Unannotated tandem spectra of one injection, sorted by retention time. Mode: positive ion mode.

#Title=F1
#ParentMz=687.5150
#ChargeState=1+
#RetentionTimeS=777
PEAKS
75.0260   100%
93.0364   7%
117.0731   30%
215.1621   3%
226.1796   4%
241.0534   3%
260.8067   3%
286.2210   12%
352.9026   4%
473.0410   4%

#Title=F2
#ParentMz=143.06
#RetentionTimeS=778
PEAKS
50.9655   10%
68.0178   12%
69.0446   32%
75.0256   11%
93.9711   11%
106.9258   14%
143.0636   100%

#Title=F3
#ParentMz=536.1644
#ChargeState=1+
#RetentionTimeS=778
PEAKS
50.0532   4%
73.0466   32%
95.1147   6%
149.0446   59%
203.8218   6%
221.0845   10%
223.0621   12%
239.0936   9%
281.0505   100%
282.0540   8%
299.0619   59%
344.9744   10%

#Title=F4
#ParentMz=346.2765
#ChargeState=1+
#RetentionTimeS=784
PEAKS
75.0260   100%
76.0254   2%
93.0363   8%
117.0728   13%
242.2294   6%
286.2190   66%
287.2212   9%
304.2296   27%
305.2349   2%

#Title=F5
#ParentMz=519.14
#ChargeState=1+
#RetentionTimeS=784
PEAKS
73.0467   33%
91.0570   3%
149.0448   82%
150.0446   3%
167.0560   7%
221.0838   15%
223.0637   7%
225.0431   8%
239.0945   3%
281.0507   100%
282.0509   8%
299.0616   50%
326.9649   10%
341.0173   4%
344.9756   18%
359.0296   2%

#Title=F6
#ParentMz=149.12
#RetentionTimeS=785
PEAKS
59.0493   57%
73.0646   100%
110.0497   7%
121.0281   47%
131.0482   8%

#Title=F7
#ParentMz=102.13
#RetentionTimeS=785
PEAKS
58.0651   5%
59.0604   13%
60.0443   3%
74.0962   14%
102.1275   100%

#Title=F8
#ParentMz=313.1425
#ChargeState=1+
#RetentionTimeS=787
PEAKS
91.0541   100%
149.0233   36%
216.7519   8%
259.1052   7%

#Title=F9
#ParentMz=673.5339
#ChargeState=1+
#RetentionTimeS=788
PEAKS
75.0260   100%
76.0254   2%
93.0366   7%
117.0728   32%
286.2195   21%
304.2280   10%
328.2664   10%

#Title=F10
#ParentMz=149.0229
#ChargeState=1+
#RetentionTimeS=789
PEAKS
59.0492   25%
73.0646   45%
99.0923   5%
121.0281   9%
149.0233   100%

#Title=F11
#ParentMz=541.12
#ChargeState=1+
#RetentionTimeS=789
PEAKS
73.0467   38%
74.0461   8%
75.0435   10%
149.0446   69%
150.0445   25%
151.0411   51%
152.0432   7%
167.0552   8%
169.0510   9%
221.0845   9%
223.0820   13%
224.0833   7%
281.0507   22%
282.0513   30%
283.0481   100%
284.0488   49%
285.0458   47%
286.0504   9%
299.0607   10%
300.0605   14%
301.0585   44%
302.0591   28%
303.0558   22%
328.9631   7%
330.9613   7%
346.9737   10%
347.9727   8%
348.9720   12%

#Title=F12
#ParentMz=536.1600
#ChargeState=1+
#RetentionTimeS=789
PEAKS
73.0467   21%
147.0654   4%
149.0446   64%
150.0443   3%
167.0552   5%
221.0841   15%
223.0634   8%
225.0426   4%
239.0945   3%
281.0505   100%
282.0510   11%
283.0296   2%
299.0611   44%
300.0617   5%
326.9646   9%
341.0164   6%
344.9752   11%
359.0274   4%
415.0366   4%

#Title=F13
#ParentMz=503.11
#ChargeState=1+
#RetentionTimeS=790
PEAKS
54.9784   3%
73.0467   37%
149.0447   100%
150.0436   3%
167.0556   7%
207.9423   3%
221.0835   21%
264.2365   3%
281.0508   84%
282.0501   6%
299.0612   44%
326.9650   6%
344.9763   16%
345.9755   3%
472.9725   4%

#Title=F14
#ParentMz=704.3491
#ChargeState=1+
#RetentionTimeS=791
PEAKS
57.0699   2%
75.0260   100%
79.9332   2%
117.0729   34%
161.1917   3%
186.2215   88%
193.9914   3%
230.2114   5%
236.0617   3%
241.7444   3%
286.2197   17%
300.1985   3%
328.2660   9%
362.3006   3%
517.1379   3%
552.4194   3%

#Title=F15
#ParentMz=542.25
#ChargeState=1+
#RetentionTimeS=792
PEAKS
73.0466   38%
74.0497   7%
75.0436   14%
149.0447   67%
150.0450   35%
151.0411   74%
152.0420   7%
164.0432   5%
167.0550   6%
169.0515   11%
223.0810   10%
225.0786   7%
227.0412   10%
281.0521   7%
282.0527   50%
283.0483   93%
284.0482   94%
285.0465   100%
286.0475   30%
300.0617   13%
301.0591   44%
302.0602   50%
303.0564   50%
304.0566   11%
346.9737   8%
347.9723   8%
348.9702   9%

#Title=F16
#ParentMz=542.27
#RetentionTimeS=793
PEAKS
75.0434   11%
149.0445   60%
150.0453   30%
151.0412   63%
152.0420   11%
223.0818   11%
282.0491   36%
283.0490   85%
284.0487   93%
285.0461   100%
286.0475   36%
287.0457   8%
300.0632   10%
301.0591   61%
302.0604   58%
303.0571   51%
304.0573   30%
330.9603   11%
344.0156   9%
345.0118   8%
346.9722   11%
347.9742   28%
348.9709   38%
349.9724   8%
418.0328   8%
419.0306   8%
420.0316   24%
421.0316   9%

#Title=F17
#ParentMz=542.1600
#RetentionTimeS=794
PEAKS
75.0435   8%
149.0447   50%
150.0444   24%
151.0411   53%
152.0418   8%
221.0837   6%
223.0818   14%
281.0510   8%
282.0514   31%
283.0480   85%
284.0488   100%
285.0461   73%
286.0472   31%
287.0451   7%
300.0620   29%
301.0592   47%
302.0598   48%
303.0561   36%
304.0578   18%
331.9658   6%
345.0142   7%
346.9737   6%
347.9745   19%
348.9718   28%
349.9713   15%
419.0312   17%
420.0326   26%
421.0338   14%

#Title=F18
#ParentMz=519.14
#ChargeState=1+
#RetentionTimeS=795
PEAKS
73.0467   39%
91.0572   3%
149.0447   76%
150.0454   3%
163.0603   3%
167.0553   8%
221.0841   16%
223.0634   5%
225.0417   7%
239.0939   4%
265.0197   3%
281.0507   100%
282.0513   10%
283.0308   4%
299.0612   47%
300.0602   6%
326.9662   9%
341.0180   6%
344.9752   15%
345.9765   2%
359.0287   4%

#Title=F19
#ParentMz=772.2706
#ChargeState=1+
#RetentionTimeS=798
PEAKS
61.0742   3%
73.0467   13%
103.8726   3%
149.0448   78%
150.0449   5%
167.0551   6%
170.1989   3%
209.0119   7%
221.0839   100%
222.0849   6%
225.0426   40%
227.0230   16%
237.1170   4%
239.0954   22%
281.0512   25%
282.0504   4%
285.0075   4%
295.1039   13%
299.0634   17%
360.2379   66%
361.2402   13%
365.1566   4%
371.1664   4%
403.7331   4%
437.2272   4%

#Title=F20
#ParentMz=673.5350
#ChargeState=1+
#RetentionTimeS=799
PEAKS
75.0260   100%
93.0365   7%
117.0729   30%
286.2191   20%
304.2292   10%
328.2654   8%

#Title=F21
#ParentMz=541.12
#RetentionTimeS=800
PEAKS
149.0446   37%
150.0452   14%
151.0410   37%
152.0421   4%
169.0521   5%
221.0837   6%
222.0846   6%
223.0812   15%
281.0508   24%
282.0516   22%
283.0475   85%
284.0488   43%
285.0457   42%
286.0497   4%
299.0615   15%
300.0621   15%
301.0587   48%
302.0579   22%
303.0574   27%
330.9613   5%
343.0165   6%
345.0143   5%
346.9756   12%
348.9709   20%
418.0401   5%
419.0333   16%
420.0334   5%
541.1189   100%

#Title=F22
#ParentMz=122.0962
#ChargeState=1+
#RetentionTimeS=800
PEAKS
78.9431   3%
80.0187   3%
80.0262   3%
85.0796   3%
103.9553   5%
115.1495   3%
122.0964   100%

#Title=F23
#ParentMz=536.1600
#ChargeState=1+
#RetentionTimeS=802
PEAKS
73.0467   20%
149.0446   64%
150.0446   3%
163.0601   2%
167.0552   8%
221.0839   15%
223.0631   9%
225.0425   5%
239.0944   3%
281.0504   100%
282.0511   10%
283.0298   2%
299.0610   47%
300.0614   5%
326.9647   7%
341.0168   7%
344.9753   15%
359.0278   3%
415.0361   4%

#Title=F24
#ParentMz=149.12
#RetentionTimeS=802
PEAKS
59.0493   57%
73.0647   100%
121.0280   28%

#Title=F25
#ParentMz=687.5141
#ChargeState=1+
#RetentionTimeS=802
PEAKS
58.0664   3%
75.0260   100%
76.0254   5%
80.0077   3%
117.0729   30%
226.1804   8%
286.2197   14%
304.2269   8%
342.2467   4%
439.1524   4%
439.2286   4%
460.1029   4%
515.5391   4%

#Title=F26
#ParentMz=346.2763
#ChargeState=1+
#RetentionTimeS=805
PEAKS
75.0260   100%
76.0254   3%
93.0364   8%
117.0729   15%
230.2114   5%
242.2303   4%
286.2192   57%
287.2219   8%
304.2299   22%
305.2328   3%

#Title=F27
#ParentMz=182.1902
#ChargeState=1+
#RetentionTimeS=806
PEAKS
98.1268   3%
98.9839   10%
100.9568   3%
113.9635   5%
127.0155   3%
141.9596   2%
166.8668   2%
175.8644   2%
182.1901   100%

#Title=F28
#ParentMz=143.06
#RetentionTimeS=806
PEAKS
66.8851   13%
69.0446   23%
75.0258   22%
143.0637   100%

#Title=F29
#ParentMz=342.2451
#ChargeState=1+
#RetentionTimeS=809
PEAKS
66.0972   6%
66.9950   6%
75.0260   100%
77.9184   6%
78.9090   6%
117.0726   11%
243.7606   7%
258.0487   8%
262.8286   8%
280.0849   8%
301.1402   69%

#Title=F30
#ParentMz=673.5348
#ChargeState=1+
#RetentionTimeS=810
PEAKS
75.0259   100%
89.0415   2%
93.0363   5%
117.0727   29%
286.2187   19%
304.2293   10%
328.2670   9%

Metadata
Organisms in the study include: Bacteria, Fungi
MS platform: Q Exactive Plus
Sample: extract: ethanol swab extract; method: reverse phase LC-MS/MS, Q Exactive Plus; material: surface swab extract (ethanol) of wetted wood coupon
Project: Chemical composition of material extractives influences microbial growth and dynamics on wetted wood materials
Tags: metabolomics, built environment, wood
Repository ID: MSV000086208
